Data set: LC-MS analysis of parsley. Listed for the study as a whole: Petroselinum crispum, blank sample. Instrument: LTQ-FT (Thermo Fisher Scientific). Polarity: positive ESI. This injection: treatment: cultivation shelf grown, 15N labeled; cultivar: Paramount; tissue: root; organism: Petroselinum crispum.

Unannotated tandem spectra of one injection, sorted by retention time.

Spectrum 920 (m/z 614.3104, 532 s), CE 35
595.8588  1000
491.5240  791
597.2435  791
467.0345  323
407.2645  294
568.1221  281
243.0343  241
269.0844  234
568.7663  219
577.0505  208
437.3152  168
464.6608  128

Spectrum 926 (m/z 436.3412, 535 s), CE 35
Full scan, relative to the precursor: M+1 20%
391.1492  1000
390.4193  114
395.2366  71
278.8190  36
409.9772  31
415.2977  25
399.8432  21
368.7662  20

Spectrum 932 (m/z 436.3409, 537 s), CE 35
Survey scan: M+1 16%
391.1287  1000
390.4370  165
395.0260  121
417.8226  59
416.9745  52
278.9355  39
148.9278  34
348.1812  31
295.2387  20

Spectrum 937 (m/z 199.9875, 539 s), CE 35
158.9017  1000

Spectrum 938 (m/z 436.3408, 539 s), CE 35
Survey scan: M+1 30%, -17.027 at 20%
391.1256  1000
390.4429  125
417.8583  45
148.8960  44
419.0380  35
377.2075  34
415.8329  32
279.2616  32
426.2751  29
400.3403  25
363.8582  23
337.7280  23

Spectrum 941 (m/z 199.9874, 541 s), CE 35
158.8750  1000

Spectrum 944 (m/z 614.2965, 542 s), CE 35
596.0227  1000
572.7751  891
601.0836  871
536.8198  391
199.1298  375
583.4903  375
496.0973  362
594.6176  344
597.2174  261
590.4684  231
586.0347  220
568.1433  206
476.3544  200
570.5516  134

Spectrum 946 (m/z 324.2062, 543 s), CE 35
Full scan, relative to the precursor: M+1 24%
268.1637  1000
212.1038  31

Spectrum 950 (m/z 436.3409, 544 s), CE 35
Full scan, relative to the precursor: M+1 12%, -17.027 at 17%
390.9862  1000
418.1801  64
148.9824  62
394.9783  41

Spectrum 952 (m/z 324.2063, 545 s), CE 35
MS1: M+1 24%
268.1772  1000
212.1349  33

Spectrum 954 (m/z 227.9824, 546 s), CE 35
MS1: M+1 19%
186.9215  1000
209.8428  25

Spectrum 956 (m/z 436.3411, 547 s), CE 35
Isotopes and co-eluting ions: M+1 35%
391.0158  1000
149.0619  68
394.4823  46
260.0912  42
418.2626  36
362.6543  32
395.3931  28
426.8091  26
415.4409  23

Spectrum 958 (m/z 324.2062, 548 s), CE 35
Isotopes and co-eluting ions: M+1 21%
268.1812  1000
212.1597  31

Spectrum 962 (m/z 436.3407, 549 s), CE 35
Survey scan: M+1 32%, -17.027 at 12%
391.0462  1000
395.0352  97
408.2054  36
412.8454  33
279.0697  28
354.0387  24
395.8906  21

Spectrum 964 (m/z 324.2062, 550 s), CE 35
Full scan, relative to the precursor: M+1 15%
268.1796  1000
212.0768  34

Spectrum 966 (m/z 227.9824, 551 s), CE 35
186.8911  1000

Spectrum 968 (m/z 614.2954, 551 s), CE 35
601.5667  1000
596.9504  799
501.3087  464
429.6791  442
595.1912  426
576.3073  398
578.8104  394
552.3253  363
481.9424  341
461.3322  299
569.4197  293
585.1851  218
582.1079  171
599.4742  165
573.0757  137

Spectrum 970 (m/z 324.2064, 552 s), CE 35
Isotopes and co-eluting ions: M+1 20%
268.1643  1000
212.1741  33

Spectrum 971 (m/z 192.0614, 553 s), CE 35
150.9516  1000
156.0616  913
164.0505  764
171.1112  539
179.9888  338
176.9779  301
135.9869  259
119.0241  244
174.0637  185
168.9489  86
135.0510  72
149.1185  48
146.0531  43
120.9805  36
58.8979  33
161.8981  28

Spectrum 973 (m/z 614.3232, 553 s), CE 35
568.0904  1000
584.5345  969
569.3749  947
598.2414  812
483.1631  808
596.4387  737
478.7059  631
425.3004  622
591.4669  594
577.7986  520
578.5197  471
356.9757  425
481.5056  411
331.1818  342
485.9737  321
543.0216  319
541.7693  289
497.4200  264

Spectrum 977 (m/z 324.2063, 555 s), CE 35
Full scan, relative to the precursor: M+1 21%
268.2082  1000
212.0179  38

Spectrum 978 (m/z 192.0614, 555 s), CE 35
156.1407  1000
150.9859  954
164.0639  812
179.9879  340
136.1465  208
177.0146  141
176.0292  75
165.1587  63
169.1469  63
134.9972  54
118.8359  39
148.1331  37
182.0715  37
146.8909  36
145.9683  27
187.2157  26
133.1529  23
188.7746  20

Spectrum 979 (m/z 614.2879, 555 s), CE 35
567.9565  1000
585.2814  647
600.7885  128
572.6276  120
498.0060  117
568.9890  113
587.0374  106
604.9053  91
333.7516  85
456.8752  84
597.0187  83
595.8920  67
517.9333  64
582.4356  50
437.1265  46
513.0057  41
401.1053  40
566.0353  34

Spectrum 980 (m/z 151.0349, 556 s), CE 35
109.9352  1000
127.8537  64

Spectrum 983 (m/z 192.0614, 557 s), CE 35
156.1227  1000
163.9294  794
151.0172  368
135.9615  288
180.0801  247
174.0918  173
148.0576  101
176.7822  97
122.1389  44
179.0954  38
93.1163  26
105.8954  26
160.0106  25
170.1918  24

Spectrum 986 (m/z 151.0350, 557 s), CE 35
109.9292  1000
127.8489  58

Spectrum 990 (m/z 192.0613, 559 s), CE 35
156.1096  1000
163.9480  733
151.0409  437
171.0428  192
135.9669  175
173.9891  150
169.0938  87
119.1183  51
176.7893  37
145.9052  29
108.9995  29

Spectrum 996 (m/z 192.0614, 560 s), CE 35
156.1249  1000
151.0900  420
164.0730  384
147.9838  175
176.9814  159
136.0307  97
171.0637  91
173.1312  81
174.0542  62
106.9805  60
166.1935  51
148.9787  45
131.0377  42
94.9895  39
118.9315  32
81.9868  27

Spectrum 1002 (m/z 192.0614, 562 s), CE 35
156.1747  1000
151.0646  282
164.0496  137
173.9949  119
148.1792  99
177.1659  84
169.1661  74
143.9276  64
150.0837  57
179.9471  45
130.0513  37
162.8058  29
162.1721  27
119.9824  23
118.9180  22

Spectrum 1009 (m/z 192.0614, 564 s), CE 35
156.1553  1000
164.0554  518
169.0023  513
151.0559  463
173.9414  297
118.9716  254
179.9868  250
147.8827  247
187.0293  165
136.0065  124
155.0802  117
166.0345  103

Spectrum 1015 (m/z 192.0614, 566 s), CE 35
156.1634  1000
151.0074  912
163.9539  899
147.9423  239
134.1000  168
135.0078  79
106.9500  71
174.0316  60
181.8763  56
148.9663  52
105.9924  47
178.0679  46

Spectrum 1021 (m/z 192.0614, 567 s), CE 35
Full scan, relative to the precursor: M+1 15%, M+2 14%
164.0917  1000
156.1997  249
150.1242  233
169.0763  208
136.0537  198
151.1303  180
172.2159  152
148.1894  70
119.0753  65
171.2124  64
166.0180  63

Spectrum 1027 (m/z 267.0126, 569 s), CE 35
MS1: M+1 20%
225.8616  1000
243.8295  201
243.1470  30

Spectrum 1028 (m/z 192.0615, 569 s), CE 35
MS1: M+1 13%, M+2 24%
164.1677  1000
151.1288  394
156.0327  301
186.9183  159
148.1176  124
119.8842  98
172.0544  95
145.9689  81
174.0586  78
94.8859  76
176.8696  63
183.0995  56
154.9635  50
135.0343  33

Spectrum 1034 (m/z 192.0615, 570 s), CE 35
164.0184  1000
151.0885  247
129.0979  181
148.0803  123
124.8922  105
179.0518  102
173.1975  94
165.9844  93
135.9286  73
171.2181  66
169.2175  62
172.1952  39
149.1163  34

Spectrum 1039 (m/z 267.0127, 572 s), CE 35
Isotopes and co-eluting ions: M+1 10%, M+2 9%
225.8754  1000
243.7316  231

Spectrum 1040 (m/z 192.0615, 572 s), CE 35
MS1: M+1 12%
163.9880  1000
135.8808  245
173.9715  187
147.9109  160
150.9328  133
146.8278  120
168.9009  55
155.9975  43

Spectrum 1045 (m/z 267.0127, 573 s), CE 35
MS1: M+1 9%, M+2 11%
225.9359  1000
243.8645  184
243.2095  35

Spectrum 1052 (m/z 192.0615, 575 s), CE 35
164.1164  1000
147.9762  259
151.0045  131
136.1258  112
156.0370  84
150.0800  82
170.8421  76
169.0846  50
177.8612  34

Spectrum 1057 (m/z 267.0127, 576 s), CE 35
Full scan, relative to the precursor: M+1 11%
225.8980  1000
243.8104  203
243.1760  42

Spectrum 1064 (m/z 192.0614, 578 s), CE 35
164.0379  1000
136.0651  420
180.1991  304
150.9792  297
146.1352  132
183.1365  57
152.0626  47
177.0192  44
169.2148  29
174.2229  25

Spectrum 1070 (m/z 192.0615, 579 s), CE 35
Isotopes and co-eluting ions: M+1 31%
164.1051  1000
136.0931  713
179.9152  363
172.8328  311
148.1493  294
183.0527  221
170.8981  146
151.1179  99
167.9713  80
133.9760  66
187.0228  39
121.9744  27

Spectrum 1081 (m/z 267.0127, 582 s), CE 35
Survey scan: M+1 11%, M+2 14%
225.9097  1000
243.7068  234

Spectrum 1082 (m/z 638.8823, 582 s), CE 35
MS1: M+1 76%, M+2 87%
527.0053  1000
525.9795  665
524.9943  249
413.0988  50
412.0723  37
411.0137  36

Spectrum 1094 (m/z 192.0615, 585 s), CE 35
164.0792  1000
148.0653  199
166.0639  104
151.1421  90
127.8358  69
169.0534  60
174.0329  41
107.0997  35
100.8799  35
185.0008  26

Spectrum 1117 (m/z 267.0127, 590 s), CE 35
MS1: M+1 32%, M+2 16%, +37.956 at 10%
225.9430  1000
243.8740  190
243.1567  42

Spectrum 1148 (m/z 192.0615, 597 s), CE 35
164.0063  1000
148.0299  506
135.9855  223
151.0441  216
149.8671  75
174.1787  34
156.0937  33
169.1005  28

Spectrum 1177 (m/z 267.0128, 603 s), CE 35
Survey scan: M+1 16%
225.8831  1000
243.8226  184
243.1412  37

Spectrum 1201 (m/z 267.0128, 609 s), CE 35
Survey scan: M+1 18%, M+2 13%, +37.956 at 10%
225.9028  1000
243.7243  220

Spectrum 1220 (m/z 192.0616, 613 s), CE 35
164.0599  1000
151.0185  348
180.1084  224
155.9669  177
173.8895  105
136.1698  55
172.9192  50
180.9050  44
166.0758  42
84.0183  28

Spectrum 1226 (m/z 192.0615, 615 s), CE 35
164.0113  1000
171.1322  238
151.1277  217
147.9961  149
180.8945  86
135.9047  84
173.9710  67
168.8556  53
164.7978  33
175.0768  31
168.0453  28
173.0901  27
128.0652  24

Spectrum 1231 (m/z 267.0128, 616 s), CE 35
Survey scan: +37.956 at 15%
225.9179  1000
243.7590  230

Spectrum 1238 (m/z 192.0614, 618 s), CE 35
156.1570  1000
151.0172  853
171.0024  371
173.8485  289
183.0987  283
163.8963  252
190.0289  203
136.0343  161
174.9819  142
145.9406  115
160.1329  103
148.0023  95
144.9581  86
118.9495  71
93.9933  70
125.0537  60
134.1087  60
63.0869  58

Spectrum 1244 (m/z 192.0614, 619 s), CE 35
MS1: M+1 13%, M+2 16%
156.1850  1000
151.0376  898
173.9574  340
164.0510  333
176.9093  197
136.0677  196
149.8752  157
148.1167  109
145.9366  76
105.1123  69
180.1112  65
169.1375  61
183.0370  51
171.0210  40
119.0298  33

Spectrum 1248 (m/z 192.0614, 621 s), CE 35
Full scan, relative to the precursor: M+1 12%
156.1562  1000
164.0354  985
151.0631  541
174.0414  351
176.9381  150
168.8936  134
150.1915  118
165.8321  102
175.1702  94
135.9945  91
148.0284  91
171.0559  41
119.0282  39
144.9802  31
185.2222  28
101.9768  25
107.9671  25
134.0462  20

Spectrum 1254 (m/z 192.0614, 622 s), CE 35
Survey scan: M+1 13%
156.1548  1000
151.0398  940
164.0014  654
174.0037  427
136.0111  171
180.0236  134
168.9581  125
177.1007  87
144.1914  73
132.0733  57
119.0642  39
183.0612  33
130.8303  33
166.0939  32
146.1702  32
121.0515  25
174.9735  22

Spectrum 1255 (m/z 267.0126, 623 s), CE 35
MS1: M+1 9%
225.9098  1000
243.9725  156

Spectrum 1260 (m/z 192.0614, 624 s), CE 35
150.9554  1000
163.9993  567
156.0331  544
173.9864  491
171.1139  239
150.0881  188
135.9115  188
176.9909  148
179.8547  104
169.0266  96
148.1784  70
159.9263  67
182.9420  66
180.9332  63
169.9216  62
190.0990  48
118.9352  47
120.8881  38

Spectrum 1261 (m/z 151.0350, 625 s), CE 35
109.9343  1000
127.9487  65

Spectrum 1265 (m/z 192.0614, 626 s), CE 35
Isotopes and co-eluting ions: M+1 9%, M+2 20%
150.9642  1000
164.0669  506
156.1666  445
171.2084  363
173.8783  284
180.1328  251
176.9573  201
150.1322  137
118.9654  59
169.0749  47
148.9633  42
147.9361  41
131.0640  31
133.9485  29
95.0518  23
146.0694  23
132.9558  23
128.8769  21

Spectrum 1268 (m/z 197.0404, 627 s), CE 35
150.9911  1000
156.0137  370
105.0141  267
179.0629  147
185.0374  109
119.0486  96
175.9761  94
139.1019  79
173.9005  68
154.9373  64
187.8285  49
138.1402  47
141.0559  44
191.9039  30
110.9495  28
174.9201  24
81.0775  24

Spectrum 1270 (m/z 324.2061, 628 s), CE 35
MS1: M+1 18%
268.1784  1000
212.1342  30

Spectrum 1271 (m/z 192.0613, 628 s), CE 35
151.0069  1000
180.1102  925
163.9871  769
174.0898  691
171.1871  686
176.9122  421
135.9070  311
149.9848  246
178.0273  184
119.0318  174
168.9280  157
168.2134  148
147.9602  125
145.8632  119
146.9599  112
112.0975  100
183.1710  97
189.0242  67

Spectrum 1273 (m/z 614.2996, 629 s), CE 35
589.1432  1000
602.5150  673
593.9856  655
570.9459  554
596.9753  548
558.0706  511
601.5687  500
566.5667  365
516.2148  263
527.9542  246
591.5261  233
221.1327  193
421.2201  177
482.7761  162
600.9532  142
409.2663  138
595.2927  121
573.0805  120

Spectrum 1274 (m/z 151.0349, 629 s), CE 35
109.9080  1000
127.9278  60

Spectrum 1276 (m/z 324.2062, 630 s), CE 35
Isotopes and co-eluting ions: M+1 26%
268.1843  1000
212.1651  34

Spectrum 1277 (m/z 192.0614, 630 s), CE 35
150.9636  1000
171.0784  864
156.2055  666
174.0142  666
176.8875  587
163.8373  430
182.9375  311
150.0108  307
179.9205  284
111.9577  237
136.1569  156
169.1962  124
161.1082  84
153.0328  78
119.9448  69
118.9431  66
145.1297  49
175.0638  49

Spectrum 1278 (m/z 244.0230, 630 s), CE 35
202.9892  1000
220.7672  134
232.1882  97
226.2220  61
231.0652  33
143.1362  33
224.0165  26
169.1111  21
240.7633  21

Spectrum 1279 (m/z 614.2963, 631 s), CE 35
516.1620  1000
590.8306  141
567.9999  117
595.7581  75
567.2080  73
513.8957  33
592.9081  24
597.5671  20

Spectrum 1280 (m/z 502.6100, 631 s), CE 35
404.9736  1000
460.8048  632
478.7559  309
461.9238  228
481.6641  227
485.1584  110
479.5585  88
470.3440  60
403.2566  57
341.1947  50
281.0928  48
490.2593  40
474.2679  40
457.1819  36
453.2675  33
415.3895  28
354.8953  26

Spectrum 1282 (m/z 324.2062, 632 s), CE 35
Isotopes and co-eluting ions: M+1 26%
268.1915  1000
212.1724  32

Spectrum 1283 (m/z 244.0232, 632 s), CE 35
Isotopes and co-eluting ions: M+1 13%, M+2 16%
202.9908  1000
220.8501  113
223.2380  70
225.1260  47
235.0297  28
231.7918  24
198.1442  22
226.1067  22
232.8036  20

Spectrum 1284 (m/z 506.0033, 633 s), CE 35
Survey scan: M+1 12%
408.0359  1000
464.8124  289
325.2422  235
494.4633  183
488.2577  119
371.0150  115
416.0964  102
406.1947  87
500.1477  81
311.6895  79
307.1937  66
403.8350  64
440.7820  56
389.1785  55
470.8249  51
466.0246  45
486.9023  40
398.1693  30

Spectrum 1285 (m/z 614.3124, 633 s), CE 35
516.0302  1000
533.5246  183
596.1786  166
516.8490  122
513.6859  88
534.5503  68
590.9499  58
498.5013  52
552.3710  48
484.7239  37
417.4611  34
567.7552  31
521.6116  30
531.8096  25
505.0880  23
497.0137  20
